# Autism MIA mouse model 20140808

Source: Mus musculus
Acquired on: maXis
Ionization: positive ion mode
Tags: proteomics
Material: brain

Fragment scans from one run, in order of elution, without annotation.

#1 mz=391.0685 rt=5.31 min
346.9140	32
327.1522	25
307.0564	26
297.0040	23
291.0053	83
272.9867	68
267.0018	26
264.9693	25
251.0093	29
245.0717	25
236.9828	24
218.9823	51
212.9478	26
209.9810	25
204.0844	24
200.9689	100
192.0144	30
188.0211	29
182.9565	75
181.0298	23
172.9757	30
170.9748	25
170.0141	25
152.0009	34
131.0516	25
130.8377	23
124.9353	26
97.9953	26

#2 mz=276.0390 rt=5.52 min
259.0781	39
257.9680	42
252.9645	43
239.9622	43
237.9520	39
234.9504	100
228.9683	72
220.9843	40
218.0471	38
214.0634	55
214.0284	41
213.0057	41
200.9602	40
198.9217	40
196.9690	39
193.9832	48
191.0284	45
188.9782	38
188.0527	41
188.0254	76
183.0112	50
182.9602	41
173.0127	41
163.0374	41
160.1256	46
154.9891	46
148.0542	45
130.0449	38

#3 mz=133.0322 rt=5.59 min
133.0317	100
131.1085	19
114.9695	15
112.9762	14
110.9752	14
105.0304	14
104.9917	16

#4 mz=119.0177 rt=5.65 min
111.7391	16
110.9736	100
104.9837	67
69.4545	65

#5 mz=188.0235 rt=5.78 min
186.0319	38
172.0969	58
172.0474	43
172.0213	41
170.0086	41
167.9949	50
166.0137	40
165.0095	41
157.0230	50
146.9973	51
144.0576	55
144.0313	49
140.0015	42
139.0412	47
134.9844	35
134.9613	45
130.0824	100
130.0530	50
129.0107	46
121.9899	35
119.0821	50
115.9672	35
113.9673	36
112.0781	71
112.0206	52
110.9708	68
100.9857	43
98.0601	37

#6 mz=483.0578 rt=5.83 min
399.4807	26
396.1611	23
394.0386	24
377.1288	23
373.0375	26
356.9949	25
356.0521	24
352.0583	28
352.0172	24
351.0010	23
345.0715	23
327.0511	22
323.9908	24
313.0396	23
313.0021	24
308.0882	24
304.0286	24
290.0166	25
250.0427	22
243.0336	25
206.0146	23
197.9524	22
171.0161	24
170.0141	25
152.0558	100
130.0565	30
97.0291	25
80.9403	23

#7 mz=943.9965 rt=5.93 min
943.9868	100
853.2306	39
836.9066	28
817.9230	25
817.0474	36
815.7122	27
810.5524	45
757.0173	27
756.4593	27
751.5343	32
711.0101	27
694.0080	36
689.1240	28
687.4493	50
663.9885	44
662.4061	38
647.0710	30
643.5250	50
616.9691	28
583.0812	41
575.3239	59
486.0553	48
392.9263	40
386.0627	29
371.1173	23
226.0378	43
175.0073	30
165.0544	34

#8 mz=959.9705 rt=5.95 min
959.9563	100
941.8051	13
876.7874	14
861.0494	14
834.9465	16
830.0182	13
804.0554	19
804.0103	18
789.5236	14
765.4775	17
742.9952	23
740.3308	20
738.0008	15
737.1259	19
713.5258	21
707.0710	24
698.9622	13
688.0441	23
685.9646	12
665.0447	15
592.0853	28
513.0345	20
479.9940	15
465.0132	13
371.0562	20
364.0457	15
288.0763	18
152.0498	13

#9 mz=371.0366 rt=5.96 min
371.0321	52
353.9338	45
328.9865	43
326.0540	45
313.9552	45
308.9790	45
307.0735	100
297.0037	47
296.9660	57
285.0099	46
279.0359	49
278.0337	44
275.0246	45
264.0626	47
260.0088	43
257.0272	54
253.1369	55
245.0746	45
244.9719	52
230.9855	55
197.9609	57
170.0424	43
159.0266	54
152.0605	62
137.0393	53
135.0330	44
128.1089	54
82.9057	50

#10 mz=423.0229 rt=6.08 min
420.2352	37
415.8849	40
405.0156	43
382.9590	37
376.9667	50
374.8963	36
370.0265	45
368.9794	36
364.9263	36
359.2379	37
354.9220	46
343.0246	37
337.9575	37
302.0175	38
245.0558	40
242.0488	41
238.0407	42
218.1292	53
217.1188	45
204.0870	45
200.9657	43
182.0799	83
165.0480	36
161.9499	45
152.0534	42
137.0425	100
123.0376	41
119.0366	36

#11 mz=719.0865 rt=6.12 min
719.0873	32
697.1055	25
651.9983	21
642.0392	18
632.5868	21
625.0077	18
566.4880	20
566.0101	22
563.9872	19
561.0276	25
532.0529	21
525.0676	20
524.0383	19
512.0045	22
469.0104	27
447.9530	22
443.5073	21
420.9946	19
405.0176	23
386.9914	18
373.9967	19
371.0320	72
349.0529	49
234.9954	64
159.0272	35
137.0444	100
120.9711	17
70.0407	21

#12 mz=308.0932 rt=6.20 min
308.0921	57
291.1624	40
290.9690	45
287.9740	59
270.0644	42
267.0210	39
250.0270	38
244.0235	47
233.0633	58
214.9660	41
200.9930	41
189.1284	42
188.9152	42
182.0758	49
165.0480	45
161.0659	39
160.0048	41
148.0552	38
145.0175	37
138.0419	42
137.0398	100
136.9320	38
136.0763	48
134.0596	45
130.0478	38
129.0717	40
110.0344	38
109.0749	42

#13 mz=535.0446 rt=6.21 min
493.5722	21
489.0017	21
477.0407	21
468.0155	19
463.8949	20
436.5076	21
405.0114	19
404.1125	19
400.9648	21
396.0308	24
378.0294	19
371.0142	20
349.0461	31
330.9966	36
319.0067	19
272.9620	28
231.0430	19
230.0316	18
214.9457	25
200.9686	29
182.9553	19
170.9200	20
170.0399	23
160.1407	18
137.0444	100
130.0468	39
119.0410	24
97.0272	19

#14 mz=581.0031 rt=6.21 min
578.9836	40
576.0734	58
569.9996	48
541.1447	41
528.5720	41
502.5005	40
502.0014	43
493.9478	40
471.0704	52
470.0783	39
467.5467	40
466.9450	39
459.9930	47
428.0288	47
425.0019	53
393.0172	39
376.9129	43
371.0342	58
349.0652	59
346.9878	41
346.8545	47
312.9590	78
271.9665	40
226.9687	45
159.0254	39
152.0547	41
138.0443	41
137.0458	100

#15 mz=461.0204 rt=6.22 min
446.8462	37
440.7596	38
438.9955	32
409.9818	30
402.1642	28
400.0137	29
396.0031	32
390.9897	28
389.0680	50
387.9719	43
368.0098	27
346.9063	29
335.0495	76
312.9343	28
305.0038	31
282.9592	32
280.9825	31
272.9722	57
265.9823	32
259.0384	29
254.9593	27
232.0327	40
200.9814	28
179.0477	29
173.9621	27
152.0572	28
144.0112	36
137.0470	100

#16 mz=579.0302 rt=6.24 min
526.4582	39
522.9828	32
521.9783	33
518.0515	39
472.4705	31
467.0015	34
444.5128	43
418.0459	32
409.0223	35
405.9780	31
402.0252	34
394.9874	32
371.9997	31
371.0377	43
349.0541	41
330.9951	31
326.9729	38
306.9499	32
290.9824	64
288.9430	43
248.9377	32
212.9827	33
208.9752	35
201.0084	41
145.0082	41
137.8343	32
137.0473	100
114.0355	31

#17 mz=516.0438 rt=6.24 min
513.1390	21
498.5287	20
494.4922	18
492.9811	19
480.8143	19
454.9750	18
428.0373	18
423.9824	18
420.4766	17
405.0090	21
403.6735	17
376.9984	20
371.9767	21
369.0067	18
366.0028	23
361.0591	31
356.9711	18
349.9132	17
349.0594	20
346.9587	22
319.0249	23
310.0150	22
272.9709	18
235.0034	18
200.9858	20
182.9614	18
137.0696	22
137.0429	100

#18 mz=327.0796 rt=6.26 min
327.0764	44
294.9959	31
290.9818	63
290.0216	41
282.9628	26
281.0060	40
280.9479	37
272.9701	63
268.9745	33
266.9856	26
257.9784	25
254.9120	32
250.9700	29
239.0177	25
223.9920	26
218.8967	39
212.0144	85
203.0063	30
200.0228	28
197.0054	33
192.9462	35
176.9491	25
138.0474	28
137.0440	100
136.9267	38
130.0565	28
130.0134	27
98.0328	26

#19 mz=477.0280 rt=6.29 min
477.0279	13
423.0170	13
408.0275	14
399.4902	15
393.9680	12
371.9955	14
350.9849	15
349.0574	46
343.9057	13
339.9860	17
335.3929	13
326.9747	27
326.0669	13
316.9361	13
302.9897	13
289.1440	14
282.9894	12
282.8423	12
272.9695	27
218.9995	13
209.9089	13
200.9717	14
182.9654	14
157.8716	18
137.0451	100
136.9314	13
102.0983	13
53.9440	14

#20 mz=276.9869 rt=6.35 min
260.9793	31
258.9606	46
257.9671	48
254.9719	33
254.9147	29
252.9673	30
238.0285	34
234.9505	75
230.1521	31
228.9673	54
226.0199	32
225.0434	31
218.9799	100
216.9416	51
212.9668	47
206.9690	31
200.9709	55
199.9662	28
197.0023	37
184.0196	28
182.9595	89
182.0611	40
161.0207	32
140.9493	30
137.0445	30
130.0518	39
110.0094	38
89.0857	31

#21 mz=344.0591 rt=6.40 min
344.0560	100
333.4035	29
327.1877	26
315.9276	26
314.9988	26
312.0272	30
302.1108	25
301.0369	32
289.0185	25
287.9344	35
282.9623	29
278.0037	25
268.0161	26
260.0581	34
228.2585	32
220.9162	27
215.9350	27
182.9541	37
175.9398	29
170.0454	27
169.0119	32
168.9292	27
166.1983	34
159.0152	26
150.0141	34
139.0389	28
137.0433	44
136.0724	25

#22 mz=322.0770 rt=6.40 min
309.9863	51
289.0084	47
288.0188	51
282.9657	43
277.9208	39
276.9769	43
276.9374	42
269.9167	46
265.0263	54
258.8922	40
258.0626	56
258.0309	50
257.0208	49
240.0458	100
238.0284	55
235.0254	40
220.9191	55
201.9676	42
194.0404	96
180.9868	40
176.0381	95
150.9704	42
139.0506	42
138.0418	39
137.0406	76
130.0485	45
94.1287	40
85.0541	38

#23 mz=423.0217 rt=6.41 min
406.9473	37
405.3524	45
404.9281	38
385.4495	39
381.0352	37
372.0334	48
371.8915	38
365.0782	42
353.0290	45
352.0284	41
341.9132	37
335.9499	45
333.0151	40
331.9310	54
328.0371	38
321.9967	38
308.9858	40
308.1336	38
288.0356	41
272.9673	39
264.9713	38
263.0618	37
217.9852	38
159.0351	43
146.0225	47
142.9298	47
137.0434	100
136.0724	43

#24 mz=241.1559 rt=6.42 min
241.1551	100
225.0261	14
220.9980	27
220.9670	15
198.0285	18
197.0084	16
191.9919	14
184.9464	18
182.9319	14
174.9862	22
168.9245	15
162.0009	19
158.0207	15
156.9761	14
154.9386	14
152.9981	19
152.9489	15
149.9877	17
144.1069	14
142.8945	15
138.0450	15
137.0438	51
128.1075	15
118.1490	14
115.0166	14
112.0525	15
85.9792	18
70.9523	15

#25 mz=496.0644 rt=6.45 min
496.0623	38
452.9075	32
452.5267	41
448.4582	32
419.9956	36
391.0256	34
389.9596	36
380.9661	40
379.9654	38
378.0262	32
367.0220	52
361.0476	32
322.0902	31
311.0346	32
303.0557	32
302.0907	30
299.0363	38
296.9048	38
276.0384	66
260.9027	39
224.0371	36
218.0150	30
186.0052	30
181.0127	34
152.0501	31
146.9976	35
137.0470	100
109.0710	41

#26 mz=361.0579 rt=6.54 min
349.3177	35
343.0436	56
341.8840	33
329.0841	34
311.0291	80
285.0099	40
280.9258	35
265.9920	32
263.9431	33
256.0909	35
238.0592	33
234.9462	31
226.0312	37
225.0398	38
224.9928	40
224.0373	100
211.0194	33
194.0191	35
193.0022	59
174.9942	41
167.9976	33
164.8629	44
159.0264	48
158.0164	39
139.0483	36
137.0455	58
120.0410	31
47.9940	37

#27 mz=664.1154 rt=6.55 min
664.1100	56
575.9539	45
552.5190	40
535.4377	40
509.4736	55
505.9251	52
487.9732	55
482.0483	43
469.5136	50
453.0760	37
439.0162	45
404.0525	47
395.0567	37
371.9608	40
344.0603	100
337.9941	39
304.0461	38
302.0176	38
299.0599	41
295.0561	44
281.0357	43
271.2258	43
263.0555	40
246.9740	48
245.0466	53
170.0373	46
162.0259	41
152.0670	44

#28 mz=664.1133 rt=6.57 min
630.9804	24
591.0495	24
557.9993	28
549.5206	25
546.9877	30
534.5446	25
534.0391	23
508.0869	28
476.5449	23
462.0415	35
458.0793	26
457.5389	25
419.9576	23
395.0585	31
381.9849	29
361.0465	25
344.0599	100
336.3396	28
313.0182	30
293.0618	23
283.9999	30
215.0212	26
179.0523	31
159.0237	26
153.0344	27
137.0425	66
112.0500	23
47.9278	30

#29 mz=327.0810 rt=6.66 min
327.0799	100
318.9789	10
317.9729	11
309.9906	11
309.0740	12
298.9746	10
296.9152	11
290.9391	11
280.8797	11
279.9939	13
267.0573	10
254.9534	11
237.0361	11
235.0351	11
224.0755	10
200.0539	11
198.0354	22
194.9124	13
194.0361	10
180.0454	10
180.0227	10
170.0869	11
170.0408	17
169.0175	10
159.0265	10
156.0272	10
148.0609	11
137.0464	10

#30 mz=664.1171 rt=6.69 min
664.1161	22
572.2906	9
553.0002	10
550.0069	9
539.5181	11
535.3233	12
517.0514	10
513.0261	11
512.6073	9
512.0492	10
504.0837	10
501.6856	14
475.0151	9
372.8860	11
345.0630	17
344.0559	100
328.0341	10
284.0911	9
281.0439	9
273.0729	11
254.0301	10
240.0271	11
237.0635	9
170.0416	22
159.0259	10
152.0534	10
152.0266	9
149.0636	9

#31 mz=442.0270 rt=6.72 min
408.0050	44
405.9979	89
396.0230	43
389.0205	48
387.9922	43
383.4148	49
362.0043	62
352.0399	58
348.9650	46
343.0491	45
341.0455	100
297.9978	48
288.0001	63
273.9870	52
268.0131	78
249.9969	83
246.9898	44
217.0119	68
210.0357	47
193.0013	44
159.0305	44
155.9040	48
149.0417	49
148.0599	40
137.0437	83
130.0504	82
102.0577	40
101.9858	45

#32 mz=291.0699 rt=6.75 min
291.0701	33
284.9263	43
284.0107	35
281.0325	43
279.9571	41
276.8946	44
266.9921	41
264.0403	39
263.9660	41
260.9283	34
247.8970	39
246.8931	42
246.0252	49
245.0437	38
228.0156	41
223.9861	36
218.0050	77
214.8905	33
204.0191	46
202.0358	33
195.9018	35
190.0432	42
186.0067	55
184.9976	39
172.9723	44
160.0249	33
159.0246	100
130.0502	86

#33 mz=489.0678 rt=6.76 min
455.1996	29
455.0002	36
437.5015	28
419.2215	34
417.8546	34
391.0097	30
386.9038	31
382.0029	32
379.8916	36
379.0511	28
378.0393	30
374.8276	31
361.0437	54
361.0172	28
360.0266	100
359.0266	28
341.0037	31
327.0804	30
282.0570	31
230.0287	41
222.0055	31
194.0094	28
160.0251	28
140.0154	29
138.0117	31
132.1008	29
132.0529	28
114.0376	31

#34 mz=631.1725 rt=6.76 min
581.4652	13
536.0228	16
520.5842	12
517.4630	14
507.0669	14
505.0693	27
481.4770	13
464.5466	12
446.0735	13
397.9884	14
364.9952	14
360.0318	14
344.0549	16
343.0398	12
329.0838	21
328.0825	18
327.0801	100
326.1029	15
295.8640	14
263.0893	13
250.1091	13
246.0658	12
212.0550	13
198.0339	21
170.0427	13
148.0723	13
137.0487	12
132.0734	12

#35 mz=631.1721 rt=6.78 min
612.9562	10
593.9988	10
536.6445	13
528.9702	10
526.9964	10
505.5009	10
505.0628	12
504.5848	11
504.0623	10
496.0408	10
482.4592	12
473.5168	11
344.0678	10
343.0472	18
329.0779	11
328.0785	42
327.0757	100
318.0453	13
305.1048	11
299.0018	13
251.9901	11
241.9780	12
198.0365	20
170.0415	10
152.0279	23
137.0509	17
131.0493	11
130.0519	10

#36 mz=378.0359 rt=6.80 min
360.0293	73
324.0736	48
305.0735	51
300.9718	59
272.0421	48
263.0170	49
254.0301	65
253.0011	50
252.0563	48
251.0700	47
244.0114	55
243.0556	52
236.0225	51
234.0360	55
230.0341	100
228.9774	51
222.0203	45
221.9284	48
212.0204	94
180.0333	49
168.0261	49
147.9949	56
141.9949	53
137.0445	54
130.0485	66
124.0040	51
113.0333	47
102.0380	50

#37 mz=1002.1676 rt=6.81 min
956.2936	15
894.4282	23
892.0866	15
878.9387	14
827.9694	13
738.4230	16
684.1021	15
683.0950	18
682.0884	30
682.0431	16
681.0933	100
648.1700	14
552.0466	27
508.1016	13
464.1009	15
460.7314	19
387.9448	15
379.0432	18
378.0142	15
366.1700	18
364.0486	14
361.0361	15
359.0166	16
347.0214	13
327.0767	20
323.9985	13
305.0666	17
286.0417	13

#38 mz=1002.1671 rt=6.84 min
1002.1730	22
934.0290	23
896.0460	14
838.5477	16
835.4929	16
826.0991	15
806.0135	15
803.9769	15
718.3040	17
713.0588	15
702.0624	15
683.6078	24
683.0903	38
682.0921	21
681.0898	100
664.1121	22
576.0449	15
529.0522	14
507.0793	24
378.0345	20
361.0229	14
360.0278	21
359.0174	15
358.8365	18
345.0645	19
344.0542	14
327.0751	17
170.0451	20

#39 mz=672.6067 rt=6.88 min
670.1115	29
575.0381	31
561.1141	33
543.9885	34
541.5749	33
540.4880	30
512.5693	52
512.0735	65
510.0708	34
498.0485	29
497.9761	36
488.4961	32
456.0565	38
447.0143	29
445.5273	31
398.9962	32
381.9987	37
379.9494	29
368.0967	32
366.0327	43
344.0479	40
305.1011	39
282.0601	32
258.0722	34
237.0540	50
219.0406	29
137.0449	100
126.9077	29

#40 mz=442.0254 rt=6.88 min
415.9703	49
406.0010	100
378.9949	44
376.0293	48
362.0097	91
355.0233	43
343.9922	46
341.0692	58
338.0052	40
329.9308	51
317.9811	55
317.0103	39
313.0258	55
312.2523	43
300.0153	40
297.9984	42
282.0267	41
249.9891	38
241.0044	53
235.1017	44
228.0454	50
212.0316	38
194.0496	39
163.9654	39
162.0324	44
161.0756	40
131.0652	50
130.0502	45

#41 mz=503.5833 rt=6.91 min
440.9558	24
426.0437	23
425.0559	35
406.9956	19
402.4951	22
378.0287	31
376.0409	23
361.0502	22
343.0137	19
323.0811	28
322.0782	100
304.0680	40
301.0538	21
298.0155	22
276.0631	34
259.1036	21
215.0361	19
215.0128	20
212.7793	23
209.9693	19
204.0189	20
182.0827	40
167.9951	20
165.0468	19
163.9807	19
152.0267	32
136.0748	26
123.0443	19

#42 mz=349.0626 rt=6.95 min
349.0579	51
347.0385	23
330.9496	32
330.0423	25
327.0508	27
315.0437	20
300.0196	30
295.9624	22
290.9755	21
285.0618	29
283.7319	23
274.0523	23
267.9996	25
257.9745	21
254.9970	25
244.9871	29
239.0171	27
235.1013	27
230.9338	23
211.0075	21
199.0111	21
179.0385	24
148.0623	22
140.0064	23
138.0474	22
137.0468	100
136.0622	57
130.0480	33

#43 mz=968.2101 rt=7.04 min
850.5318	18
832.0471	15
830.6653	15
693.0916	19
667.1458	16
666.1216	18
665.1205	25
660.1102	16
650.1305	21
649.1387	14
648.1393	46
647.1321	40
531.0385	16
476.1070	15
475.1487	15
361.0519	24
344.0562	33
343.0462	16
328.0791	14
327.0814	100
323.0764	15
319.0313	14
305.0904	22
228.0002	15
212.0518	15
170.0372	14
148.0648	14
137.0469	20

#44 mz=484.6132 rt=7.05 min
457.4458	61
452.1536	42
362.0602	50
361.0242	50
360.0320	47
343.0341	43
342.9103	42
334.0391	47
327.0736	43
323.9586	54
322.0761	74
317.0773	48
306.1028	49
305.0894	60
304.0708	50
299.0598	66
281.9764	41
272.0318	43
262.0018	59
258.0163	41
240.0452	50
226.0311	50
213.9788	45
212.0315	46
206.0374	44
198.0083	46
167.9924	44
148.0627	100

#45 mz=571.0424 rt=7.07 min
571.0498	29
569.4672	27
543.0070	26
536.7216	29
523.4407	24
523.0450	28
504.5792	27
503.5781	53
500.5360	27
364.9868	27
348.0746	25
344.0673	23
327.1372	28
327.0832	51
325.9909	31
322.0783	38
285.9940	27
283.9966	23
269.0805	50
260.0323	27
249.0539	33
212.0545	23
203.0435	51
162.0267	27
149.0609	23
137.0467	100
130.0562	27
113.0394	37

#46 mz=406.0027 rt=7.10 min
378.0302	25
360.0278	61
352.0424	13
351.0030	12
346.9578	13
342.0541	18
341.0470	100
318.0410	22
316.9922	12
299.0302	12
286.0546	20
278.0168	12
236.0244	13
212.0128	17
203.9960	14
188.0224	12
186.0047	19
176.0215	14
167.0504	15
158.0213	14
155.0533	12
154.9295	12
152.0301	12
151.9989	22
148.0604	12
140.0045	16
133.9836	12
130.0471	15

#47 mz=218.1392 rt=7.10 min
215.9817	18
199.9403	17
193.0022	18
190.0353	20
186.0101	17
181.0325	22
176.0294	16
174.9923	17
172.0279	20
169.0260	31
167.0341	100
165.0083	18
163.0207	19
159.9619	19
158.9174	17
158.0305	20
157.9863	21
149.0172	19
146.9996	20
142.0169	25
140.0005	28
123.0289	53
122.0404	23
109.9926	24
98.9739	18
96.9919	21
60.0349	26

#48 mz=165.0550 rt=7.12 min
162.0031	20
152.9928	30
151.0462	24
143.9921	25
142.9860	35
140.9824	19
136.9600	17
133.9790	100
133.0279	31
130.0019	19
126.0056	36
125.9775	19
124.9730	24
124.9352	35
123.0421	21
110.9730	26
109.1373	9
83.0216	32

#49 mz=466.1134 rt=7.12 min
447.0017	29
368.0127	34
364.0230	37
353.4253	34
348.0517	30
343.0432	31
342.0495	33
341.0534	32
319.0725	100
315.0590	37
309.0245	29
308.0849	29
304.0149	34
261.0578	29
259.0420	65
249.0488	47
243.0089	36
237.9918	29
233.9993	32
215.8942	33
204.0217	33
194.0108	46
183.0369	29
179.0473	56
167.0351	33
165.0289	30
158.0152	31
131.0561	30

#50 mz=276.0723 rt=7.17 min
265.0297	51
239.9559	41
234.9560	77
233.9719	53
233.0300	45
232.0445	49
229.0031	59
218.0176	44
216.9638	46
216.9414	50
193.2167	46
190.0402	50
189.7881	44
186.9997	45
184.9719	51
180.9494	43
172.0240	46
167.0145	46
164.9293	48
158.0414	100
154.0251	43
153.0381	49
152.9516	44
136.9325	54
136.0841	49
130.0456	47
124.9529	41
102.0572	63

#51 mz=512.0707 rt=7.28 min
512.0725	60
498.5054	39
486.0071	49
468.0927	47
465.4892	52
459.3362	45
414.0257	45
393.9992	40
376.0098	39
353.0626	43
352.9991	39
349.0501	39
348.0702	65
342.0052	80
341.0534	39
322.0694	100
305.0916	62
304.0888	46
304.0657	42
258.9883	41
237.2836	42
224.8228	43
222.0496	44
209.0367	38
206.0307	48
195.0785	46
137.0424	42
136.0569	73
